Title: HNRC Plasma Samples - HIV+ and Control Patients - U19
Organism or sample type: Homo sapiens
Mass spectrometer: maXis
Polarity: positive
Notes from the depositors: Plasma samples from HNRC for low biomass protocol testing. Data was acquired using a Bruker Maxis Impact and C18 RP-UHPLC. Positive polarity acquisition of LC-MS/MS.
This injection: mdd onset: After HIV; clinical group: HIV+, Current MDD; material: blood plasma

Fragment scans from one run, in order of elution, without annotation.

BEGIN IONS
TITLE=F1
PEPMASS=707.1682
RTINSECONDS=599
223.0633 7
225.0605 4
285.0093 3
286.0102 3
287.0096 3
299.0619 5
301.0603 3
343.0168 2
355.0698 6
356.0709 5
357.0692 10
358.0678 3
359.0306 4
361.0310 4
371.1035 3
373.0984 3
431.0865 4
707.1673 100
END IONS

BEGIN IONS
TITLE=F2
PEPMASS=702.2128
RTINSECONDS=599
223.0635 39
224.0660 8
225.0444 14
281.0528 11
285.0106 25
297.0830 8
299.0627 43
300.0656 9
341.0197 16
355.0713 100
356.0718 32
357.0685 16
359.0301 42
360.0284 12
361.0269 9
371.1016 24
429.0883 21
430.0913 9
END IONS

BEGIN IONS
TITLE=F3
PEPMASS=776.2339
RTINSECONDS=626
223.0645 35
281.0511 13
285.0100 21
297.0826 11
299.0634 42
300.0630 12
341.0191 8
355.0703 100
356.0718 33
357.0712 22
359.0291 37
360.0291 13
371.1014 34
372.1027 13
373.0893 8
429.0878 24
430.0895 9
445.1190 8
END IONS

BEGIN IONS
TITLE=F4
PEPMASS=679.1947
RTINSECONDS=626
142.9384 100
164.9206 13
184.8874 5
190.9045 7
264.8468 13
284.8155 11
343.2267 7
511.2815 7
677.4874 6
END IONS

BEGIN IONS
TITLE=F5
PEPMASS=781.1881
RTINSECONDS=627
223.0652 7
224.0665 4
225.0445 4
281.0509 4
285.0118 5
286.0121 4
299.0622 8
300.0651 6
301.0618 7
355.0721 16
356.0725 11
357.0683 15
358.0692 5
359.0294 6
360.0304 6
361.0285 8
373.0978 4
781.1862 100
END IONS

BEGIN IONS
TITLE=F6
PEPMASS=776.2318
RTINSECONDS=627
223.0645 28
225.0435 11
281.0520 12
285.0119 19
297.0840 11
299.0618 39
300.0634 14
341.0172 12
355.0702 100
356.0706 33
357.0699 19
359.0290 35
360.0291 11
371.1018 30
372.1036 11
373.0965 9
429.0898 19
430.0892 10
END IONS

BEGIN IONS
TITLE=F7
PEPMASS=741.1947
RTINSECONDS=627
147.0658 15
149.0448 31
167.0568 20
221.0858 11
225.0451 24
239.0942 17
267.0021 10
281.0512 28
282.0554 9
299.0627 100
300.0619 19
301.0615 16
341.0185 22
344.9796 18
355.0705 31
359.0287 49
360.0275 11
415.0390 26
END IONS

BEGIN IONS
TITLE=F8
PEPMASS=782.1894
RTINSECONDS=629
167.0563 4
223.0652 6
224.0652 6
287.0017 5
299.0634 12
300.0697 7
301.0581 7
302.0592 5
355.0681 8
356.0767 6
357.0667 12
358.0685 8
359.0660 4
360.0274 4
373.1012 10
430.0919 4
447.1110 4
782.1866 100
END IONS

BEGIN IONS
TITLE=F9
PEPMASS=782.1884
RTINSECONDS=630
223.0707 5
224.0619 5
281.0496 5
284.8058 5
299.0636 15
355.0713 7
356.0690 7
357.0692 19
358.0680 9
359.0312 10
361.0275 6
373.1020 5
428.9606 5
782.1863 100
END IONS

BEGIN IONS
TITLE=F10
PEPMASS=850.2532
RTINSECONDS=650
223.0646 24
281.0516 13
285.0103 18
297.0832 11
299.0622 32
300.0627 9
341.0201 9
355.0712 100
356.0722 32
357.0689 20
359.0299 26
360.0318 12
371.1015 40
372.1039 11
373.0971 11
429.0905 22
430.0899 11
445.1202 12
END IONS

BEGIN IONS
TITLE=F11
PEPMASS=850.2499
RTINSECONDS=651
223.0646 23
281.0508 11
285.0105 16
297.0827 7
299.0627 31
341.0192 9
355.0711 100
356.0717 37
357.0686 20
359.0296 31
360.0311 11
371.1024 38
372.1024 12
373.0973 8
429.0897 25
430.0885 8
431.0877 8
445.1212 10
END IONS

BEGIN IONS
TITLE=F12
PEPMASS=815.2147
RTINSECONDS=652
149.0447 21
167.0566 25
221.0841 19
225.0448 19
239.0954 58
266.9998 13
281.0519 29
285.0098 23
299.0632 69
300.0568 17
301.0561 13
341.0164 12
355.0714 100
356.0720 50
357.0659 18
359.0280 31
415.0321 14
429.0916 19
END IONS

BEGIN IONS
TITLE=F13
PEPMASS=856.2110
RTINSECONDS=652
223.0638 30
285.0114 16
299.0645 34
301.0619 24
355.0695 70
356.0704 71
357.0685 81
358.0694 42
359.0314 19
359.0661 16
360.0279 16
361.0277 26
371.1014 23
372.1018 22
373.0993 30
431.0866 18
432.0883 16
856.2075 100
END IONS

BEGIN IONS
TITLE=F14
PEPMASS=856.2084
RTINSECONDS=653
223.0647 19
225.0579 17
285.0107 20
299.0645 35
300.0656 16
301.0627 17
355.0696 72
356.0713 55
357.0692 66
358.0679 33
359.0298 24
360.0307 21
361.0269 19
371.1024 21
372.1044 16
373.0991 20
431.0850 17
856.2054 100
END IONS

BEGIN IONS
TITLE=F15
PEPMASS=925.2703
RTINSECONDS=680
223.0643 16
281.0503 10
285.0110 13
299.0630 25
300.0643 10
341.0190 10
355.0707 100
356.0716 32
357.0697 19
359.0291 33
360.0280 8
371.1018 41
372.1017 17
373.0976 13
429.0899 35
430.0884 14
431.0861 9
445.1193 15
END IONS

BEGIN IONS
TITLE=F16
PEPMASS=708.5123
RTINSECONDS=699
151.0745 4
158.9670 5
216.9190 5
439.2048 13
440.2140 8
495.2666 88
496.2676 33
497.2773 5
551.3285 100
552.3314 41
553.3400 9
607.3925 95
608.3917 38
609.3956 16
610.4028 4
663.4550 74
664.4588 34
665.4586 8
END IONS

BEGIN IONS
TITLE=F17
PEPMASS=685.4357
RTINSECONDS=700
685.4355 100
END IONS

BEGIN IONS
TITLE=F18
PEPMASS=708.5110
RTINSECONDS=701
197.0797 2
383.1388 4
439.2046 21
440.2106 5
495.2682 88
496.2688 31
497.2749 4
551.3299 92
552.3318 40
553.3387 11
607.3900 100
608.3923 40
609.3942 5
663.4531 97
664.4563 41
665.4547 7
666.4731 2
687.4725 2
END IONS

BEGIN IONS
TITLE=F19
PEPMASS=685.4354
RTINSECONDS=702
685.4360 100
END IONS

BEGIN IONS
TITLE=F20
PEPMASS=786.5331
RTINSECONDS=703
64.9792 5
122.0964 27
124.0871 100
125.0861 6
132.9865 6
209.0821 7
439.2012 6
495.2653 26
496.2727 10
551.3290 21
552.3300 12
607.3885 25
608.3951 17
663.4492 16
664.4553 15
783.1869 7
END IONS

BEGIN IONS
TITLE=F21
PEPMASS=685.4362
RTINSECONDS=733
80.9484 6
123.0439 5
132.9867 12
148.9848 6
161.0209 4
216.9266 8
217.0831 5
226.9577 7
235.1297 6
237.1115 6
250.1099 4
683.3887 6
683.6043 5
685.4357 100
END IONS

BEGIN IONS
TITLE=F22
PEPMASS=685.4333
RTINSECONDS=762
123.0423 9
133.9868 5
162.0487 5
184.9802 5
216.9233 9
226.9520 11
245.0782 4
383.0172 5
485.3138 5
682.5978 5
683.4420 7
685.4358 100
END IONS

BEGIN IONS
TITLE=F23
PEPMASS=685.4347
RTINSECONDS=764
133.9835 4
156.9902 5
158.9648 12
176.0669 5
184.9820 6
205.0428 5
226.9518 9
237.1137 4
283.9529 4
683.5491 4
685.4342 100
END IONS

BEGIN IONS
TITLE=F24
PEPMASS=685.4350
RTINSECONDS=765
123.0409 5
132.9870 4
147.0016 4
175.0353 10
176.0655 7
209.0749 6
218.9219 4
226.9533 4
252.9683 4
311.1495 4
685.4363 100
END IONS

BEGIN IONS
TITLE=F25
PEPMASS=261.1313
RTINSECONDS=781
164.1112 9
204.0623 5
259.1158 9
261.1319 100
END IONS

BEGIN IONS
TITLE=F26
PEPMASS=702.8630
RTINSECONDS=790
90.9771 10
158.9654 22
226.9520 100
227.9580 7
280.9011 8
296.8807 7
362.9397 5
END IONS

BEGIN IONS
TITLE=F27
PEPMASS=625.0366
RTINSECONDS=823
331.9548 1
351.9603 1
393.9720 3
413.9778 2
415.9732 1
455.9898 2
475.9955 2
477.9898 5
540.0067 11
541.0101 2
558.0169 4
622.0290 100
623.0320 19
END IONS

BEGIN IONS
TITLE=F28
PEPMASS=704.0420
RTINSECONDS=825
602.0248 7
603.0264 5
644.0086 100
645.0170 17
END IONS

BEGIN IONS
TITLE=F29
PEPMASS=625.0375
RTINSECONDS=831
331.9548 1
393.9719 3
413.9772 2
415.9743 1
455.9879 2
475.9945 2
477.9897 5
540.0068 12
541.0095 2
558.0176 4
622.0284 100
623.0316 18
END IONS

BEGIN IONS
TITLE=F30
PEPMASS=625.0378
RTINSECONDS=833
331.9542 1
393.9711 3
413.9775 2
415.9739 2
455.9868 2
475.9946 3
477.9900 5
540.0064 12
541.0097 2
558.0165 4
622.0289 100
623.0314 19
END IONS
